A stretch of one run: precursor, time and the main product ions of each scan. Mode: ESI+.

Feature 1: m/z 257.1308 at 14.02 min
small | 54.038,57.070,83.076,133.101,138.084,144.100
large | 55.061,82.063,166.071,201.137,229.133

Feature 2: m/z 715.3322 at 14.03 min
small | 70.065,126.057,183.077,229.148,245.118,279.153,471.224,472.230,697.320
large | 279.133,697.240,715.324

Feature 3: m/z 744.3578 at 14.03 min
small | 70.069,240.091,263.132,353.174,353.183,353.195,368.142,481.233,482.224,500.232,726.314
large | 245.116,482.257,744.360

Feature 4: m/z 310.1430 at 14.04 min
small | 168.081,195.060
large | 167.072,196.075,310.140

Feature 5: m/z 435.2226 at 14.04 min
small | 120.080,202.095,219.111,260.089,304.170,333.167,375.207,389.179
large | 322.139,435.221

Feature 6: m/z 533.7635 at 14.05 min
large | 70.066,197.128,217.132,225.119,226.116,244.126,244.142,245.116,353.155,353.186,355.159,442.260,470.210,470.240

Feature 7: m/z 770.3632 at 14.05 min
small | 223.075,240.086,240.101,245.132,263.139,314.169,360.175,361.211,385.181,470.228,702.370,716.333,734.314
large | 360.194

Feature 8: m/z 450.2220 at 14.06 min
small | 86.100,137.061,140.073,150.048,188.080,194.108,201.087,219.107,257.191,358.181,450.228
large | 120.071,144.101,249.120

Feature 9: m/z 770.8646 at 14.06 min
small | 240.091,257.129,263.129,263.148,361.198,686.323
large | 360.189,361.178,770.864

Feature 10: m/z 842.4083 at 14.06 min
small | 227.123,244.132,245.111,245.130,453.204,470.220,470.241,486.252,487.281,598.297,618.304
large | 226.113,471.237,842.405

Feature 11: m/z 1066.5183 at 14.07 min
small | 226.124,244.127,471.242,583.320,597.302,714.306,714.327,714.358,822.407,822.432,823.383,823.420
large | 470.227,1066.516

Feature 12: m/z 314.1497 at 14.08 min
small | 70.063,70.071,91.056,103.055,127.083,144.085,148.077,169.087,189.105,281.047
large | 105.067,120.083,241.126,241.141

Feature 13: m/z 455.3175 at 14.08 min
small | 70.072,145.059,210.057,239.131,312.174,324.231,340.274
large | 70.067,86.096,183.150,199.182,211.145,227.171,229.152

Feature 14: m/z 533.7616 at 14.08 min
small | 181.092,198.124,245.124,470.213
large | 70.070,84.046,197.127,217.136,225.122,226.119,244.127,245.110,353.184,470.228

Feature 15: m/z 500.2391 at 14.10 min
small | 288.085,338.263,401.168,464.192,482.219
large | 500.242

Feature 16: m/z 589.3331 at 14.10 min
small | 70.070,72.082,169.134,264.133,361.177,571.157
large | 229.147,229.158,234.123,262.112,272.164,361.197,571.235,589.340

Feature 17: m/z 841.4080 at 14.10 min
small | 147.076,227.102,244.115,355.155,452.205,495.241,598.291,617.294,823.313
large | 226.120,244.132,245.112,470.216,597.301

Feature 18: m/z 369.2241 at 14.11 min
small | 70.064,109.099,132.077,136.076,179.104,213.093,238.994,273.184,279.060,323.128
large | 369.222

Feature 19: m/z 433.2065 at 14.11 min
small | 82.035,149.070,287.149
large | 70.069,120.079,149.028,194.115,231.116,415.285

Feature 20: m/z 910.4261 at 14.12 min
small | 183.155,205.082,226.106,268.159,319.146,337.153,466.200,502.275,529.165,649.366,676.335,678.362,763.379
large | 910.426

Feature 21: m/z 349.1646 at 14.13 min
small | 155.087,181.104,183.110,188.085,215.082
large | 70.068,157.099,169.103,197.136,239.150,241.160,285.135,287.162,303.139

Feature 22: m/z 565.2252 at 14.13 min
small | 70.067,203.058,262.127,295.077,378.132,396.127,396.154,415.160,493.178,493.196,493.218,521.191,547.280
large | 565.226

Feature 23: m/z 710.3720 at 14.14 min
small | 70.067,84.048,241.084,337.148,341.153,351.128,394.190,597.284,682.332
large | 369.139,454.232,482.228,595.305

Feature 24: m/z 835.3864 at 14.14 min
small | 240.095,241.084,263.124
large | 263.141,360.179,360.204,496.210,497.202,557.246,685.329,704.383,814.368,815.392,835.393

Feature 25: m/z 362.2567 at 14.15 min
small | 97.099,120.089,144.103,211.133
large | 70.071,86.098,131.089,132.097,137.095,158.117,193.117,195.134,248.080,291.192

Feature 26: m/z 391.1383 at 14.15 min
small | 121.062,123.040,137.057,147.044,149.058,153.057,161.060,165.052,179.071,195.063,283.094,373.244
large | 149.023,151.040

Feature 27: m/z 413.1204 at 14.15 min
small | 154.085,164.061,187.035,204.141,218.058,323.115,359.268,360.240,377.275,377.296,383.121,395.151
large | 395.292,413.115

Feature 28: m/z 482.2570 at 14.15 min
small | 86.095,137.057,228.130,323.153,464.183
large | 70.068,160.142,163.038,181.094,208.100,209.098,274.176,436.219,482.254

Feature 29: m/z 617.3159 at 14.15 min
small | 70.069,120.082,130.046,147.073,149.098,224.068,246.133,355.111,553.250,599.217,599.324
large | 244.130,245.132,617.319

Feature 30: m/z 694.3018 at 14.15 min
small | 70.067,158.121,203.081,339.152,360.176,622.286,676.296
large | 269.084,285.129,378.144,383.236,493.199,622.210,622.244

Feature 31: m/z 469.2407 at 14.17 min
small | 130.054,226.119
large | 70.067,84.050,120.080,147.076,183.144,227.104,244.127,322.144,354.162,425.200,453.195,469.240

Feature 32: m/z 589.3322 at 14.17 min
small | 130.058,172.076,248.056,256.131,344.161,424.140,485.262,551.154
large | 229.154,234.116,262.120,302.149,361.175,361.195

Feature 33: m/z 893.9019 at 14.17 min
small | 182.074,331.154,442.190,687.351,697.353,720.287,823.376,824.354
large | 226.118,279.137,597.250,719.349,720.327,893.896

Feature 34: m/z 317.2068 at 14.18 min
small | 69.072,102.056,132.099,174.126,185.124,186.110,188.095,225.078,225.084,271.089,299.135,299.161
large | 86.097,158.116

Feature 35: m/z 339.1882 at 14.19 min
small | 70.072,140.070,149.060,154.085,180.098,194.079,321.162
large | 226.105,339.185

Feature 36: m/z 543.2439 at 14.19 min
small | 70.067,86.094,137.064,225.121
large | 120.079,188.090,335.142,335.163

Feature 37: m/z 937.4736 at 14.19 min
small | 183.149,244.126,330.221,425.218,453.216,486.267,582.326,583.317,712.360
large | 339.201,538.306,566.293,694.358,937.482

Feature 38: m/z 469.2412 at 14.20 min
large | 70.069,84.047,120.082,147.077,181.097,209.096,244.130,261.115,339.196,356.160,425.216,451.198,451.228,451.282

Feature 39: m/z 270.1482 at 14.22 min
small | 73.028,78.039,127.054,128.060,138.053,155.064,182.090
large | 156.080,270.148

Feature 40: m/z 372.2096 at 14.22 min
small | 73.047,86.098,249.973,250.001,266.029,282.052,326.162
large | 74.050,250.971,251.968,267.001,268.001,281.044,356.062

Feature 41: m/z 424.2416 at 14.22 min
small | 70.071,212.086,275.101,279.166,279.182,281.143,352.217,406.183
large | 325.180,424.240

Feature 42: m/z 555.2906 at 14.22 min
small | 70.068,71.074,130.063,146.066,182.059,197.104,256.105,369.188,482.187,537.142
large | 144.081,171.089,187.105,555.294

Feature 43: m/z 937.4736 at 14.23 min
small | 183.152,244.132,330.211,339.185,339.201,453.209,486.263,582.311,583.318,694.318
large | 538.298,566.294,694.361,937.470

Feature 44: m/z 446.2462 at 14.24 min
large | 86.100,87.101,120.082,159.066,174.057,199.180,200.192,202.055,219.075,249.061,332.164,333.175,428.279,446.245

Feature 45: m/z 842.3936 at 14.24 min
small | 120.081,233.166,243.138,244.128,261.156,328.165,356.159,390.197,570.305
large | 245.110,441.254,469.243,598.277,842.381

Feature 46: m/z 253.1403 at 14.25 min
small | 91.055,97.993,125.068,143.088,147.075,151.049,161.121,205.071,207.084,253.137
large | 152.059,205.084,206.085,235.084

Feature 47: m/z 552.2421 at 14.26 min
large | 121.082,302.138,352.654,511.169,543.719

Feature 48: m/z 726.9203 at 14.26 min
small | 75.040,120.084,147.096
large | 147.111,335.172,663.260,718.406

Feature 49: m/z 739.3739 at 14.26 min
small | 86.098,120.076,156.076,235.119,239.111,242.150,246.109,253.131,364.173,421.247,719.284,721.318,721.343
large | 739.381

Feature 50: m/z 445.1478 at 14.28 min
small | 69.072,219.077,293.219,332.158,341.018
large | 86.097,147.062,158.054,199.182,227.175,248.063,359.173,399.171,445.141

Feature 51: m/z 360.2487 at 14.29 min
small | 56.053,69.071,72.082,74.062,84.048,101.071,128.106,129.102,201.126,261.140,342.138
large | 86.098,160.131,173.128

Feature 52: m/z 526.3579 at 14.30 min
small | 72.082,86.096,185.154,314.200,330.115,354.169
large | 144.101,185.167,213.158,215.132,284.201,312.208,312.228,383.256

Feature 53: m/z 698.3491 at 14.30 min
small | 158.097,168.079,184.073,185.107,196.076,230.129,280.131,324.135,358.202,426.247
large | 245.113,341.160,454.243,698.351

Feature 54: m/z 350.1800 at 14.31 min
small | 86.100,120.080,130.056,130.068,143.079,167.065
large | 70.067,143.069,148.058,158.098,168.079,185.107,186.107,341.161

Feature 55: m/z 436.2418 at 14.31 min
small | 130.063,132.100,149.019,161.050,242.113,305.117,354.150
large | 132.078,149.025,178.075,178.090,277.151,305.146,436.241

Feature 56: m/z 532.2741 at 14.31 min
small | 86.097,152.106,179.079,253.065,276.153,387.197
large | 185.165,213.159,532.270

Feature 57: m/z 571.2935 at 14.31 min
small | 120.078,166.080,183.147,184.151,195.108,211.138,263.145,272.124,553.217,553.292
large | 263.137,264.140,360.194,361.197

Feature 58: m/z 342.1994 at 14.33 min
small | 91.058,141.066,176.062,184.075,192.137,211.105,324.098
large | 86.099,141.097,152.066,155.078,160.138,183.080,271.210

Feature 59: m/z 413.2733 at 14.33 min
small | 72.084,86.098,171.115,254.146,307.126
large | 70.066,144.102,167.074,169.132,197.124,217.155,353.129,395.145,395.285

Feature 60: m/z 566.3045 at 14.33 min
small | 153.069,166.082,227.167,407.174
large | 120.078,284.097,389.184,390.195,407.191,494.198,494.216,508.236,531.167,548.272

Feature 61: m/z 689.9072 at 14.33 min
large | 73.067,147.099,203.121,213.123,263.144,335.166,497.259,537.316,555.261,598.271,635.340,681.357,681.379,681.404

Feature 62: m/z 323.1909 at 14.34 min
small | 96.048,116.073
large | 72.081,159.009,205.049,260.133,277.096,305.204

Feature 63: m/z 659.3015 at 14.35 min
small | 70.068,155.077,231.078,288.112,288.124,372.162,381.190,389.180,435.176,641.298
large | 120.081,231.097,435.200,659.301

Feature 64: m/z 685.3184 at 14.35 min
small | 70.067,144.080,171.092,300.133,343.184,358.185,358.208,525.213,676.300,683.125
large | 245.110,328.128,441.211,685.324

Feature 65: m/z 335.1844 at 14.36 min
large | 95.087,141.073,145.105,154.070,165.062,169.088,171.118,185.090,243.170,253.160,261.142,269.151,273.189,289.083

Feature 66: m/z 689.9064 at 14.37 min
small | 73.066,131.072,205.035,240.094,252.133,360.194,517.213,521.263,635.372,681.364
large | 147.101,367.235,555.295,681.399

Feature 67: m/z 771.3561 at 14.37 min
small | 369.127,558.255,575.262,582.283,601.257,771.345
large | 227.104,263.136,264.137,360.176,360.196,361.195,368.152,369.143

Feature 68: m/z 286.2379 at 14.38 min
small | 67.056,69.070,70.067,81.071
large | 250.215,268.224,286.235

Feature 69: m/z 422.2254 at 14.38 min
small | 152.109,161.089,290.197,291.119,302.140,404.164,404.206
large | 178.046,291.138,309.154,404.224

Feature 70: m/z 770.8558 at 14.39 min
small | 195.111,240.090,314.181,342.168,368.156,369.141,407.201,554.245,668.282,686.298,699.324,703.366
large | 263.136,360.195

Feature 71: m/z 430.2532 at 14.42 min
small | 60.050,99.046,122.057,140.070,263.140
large | 69.071,86.097,150.051,168.061,186.072,253.147,281.148

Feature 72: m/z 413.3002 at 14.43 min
small | 70.071,72.079,143.083,155.084,175.074,178.085,271.182,359.250,359.278,360.247,413.302
large | 342.236,377.277,395.280

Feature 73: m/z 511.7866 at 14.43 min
small | 115.085,126.059,208.104,226.124,228.171,354.168
large | 70.067,169.131,197.127,263.140,310.213,337.164,360.170,360.195

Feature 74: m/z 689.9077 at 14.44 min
small | 55.059,73.066,131.069,360.211,465.205,613.297,681.403
large | 147.103,263.142,360.192,368.167,611.321,681.374,681.425

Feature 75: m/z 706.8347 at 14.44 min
small | 70.065,315.177,361.178,429.219,434.200,581.254,587.315,686.338,702.399
large | 240.098,263.140,360.190,361.198,557.285

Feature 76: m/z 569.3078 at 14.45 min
small | 70.067,86.098,144.076,158.095,185.102,351.204,524.237,551.197
large | 156.079,187.105,270.120,383.207,551.243,569.305

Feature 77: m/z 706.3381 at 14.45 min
small | 217.134,314.182,411.206,460.226,472.208,557.278,574.284,586.795,588.284,685.304,685.345,702.350
large | 263.138,360.193

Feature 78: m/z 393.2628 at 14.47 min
small | 81.072,200.193,375.253
large | 86.095,149.024,150.027,166.050,166.076,199.179,200.185,259.084,311.112,375.113,375.272

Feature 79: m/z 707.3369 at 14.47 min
small | 70.068,213.117,217.139,263.146,271.147,273.112,360.176,668.290,702.364
large | 240.103,263.131,360.198,361.194,362.180

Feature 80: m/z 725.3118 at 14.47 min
small | 147.103,170.029,210.084,226.110,238.111,310.107,349.178,394.659,490.208,500.269,651.743,710.313,722.983
large | 725.312

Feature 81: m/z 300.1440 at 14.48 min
small | 91.056,110.051,110.062,143.080,150.098,168.077,184.131,194.110,212.122,251.995
large | 138.125,166.122

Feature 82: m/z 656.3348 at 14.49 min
small | 84.042,86.094,263.128,430.161,656.328
large | 70.068,209.089,226.118,235.099,263.140,339.217,360.195,488.237,564.289

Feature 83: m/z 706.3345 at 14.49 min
small | 70.066,217.132,239.117,263.136,332.156,417.178,434.181,581.272,586.783,685.289,685.338,702.342,706.340
large | 360.186

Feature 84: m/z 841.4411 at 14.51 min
small | 86.098,199.177,227.174,242.144,279.142,294.178,322.177,355.234,389.191,535.333
large | 407.262,435.262,563.320,841.437

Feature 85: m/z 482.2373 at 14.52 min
small | 130.063,133.065,165.091,167.073,193.078,193.085,387.159,464.244,482.235
large | 181.051,211.094,437.185

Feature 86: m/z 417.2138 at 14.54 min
small | 121.068,128.061,258.125
large | 144.083,154.068,171.095,326.145,399.137

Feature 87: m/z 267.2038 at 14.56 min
small | 93.065,109.081,110.087,122.055,125.096,133.104,137.109,192.998
large | 153.134,267.204

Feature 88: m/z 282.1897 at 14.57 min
small | 70.066,151.037,156.148,166.120,167.131
large | 156.136,157.143,282.191

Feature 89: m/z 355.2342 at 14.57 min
small | 131.075,131.115,184.076,247.074,254.877,263.053
large | 86.096,176.062,177.056,197.131,250.965,265.085,267.000,355.229

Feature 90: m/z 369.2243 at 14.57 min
small | 70.066,107.084,117.074,151.109,158.094,181.093,351.199
large | 369.225

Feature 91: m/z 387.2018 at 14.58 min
small | 115.053,132.088,143.075,154.061,158.084,166.120,170.057,176.092,182.056,184.134,207.064,370.187
large | 144.080,171.093

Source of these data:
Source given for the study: vinegar
Mass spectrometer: Agilent 5977B,  TripleTOF5600
Material: commercial vinegar
Data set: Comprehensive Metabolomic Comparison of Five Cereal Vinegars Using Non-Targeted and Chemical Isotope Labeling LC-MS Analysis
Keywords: GC-MS, LC-MS
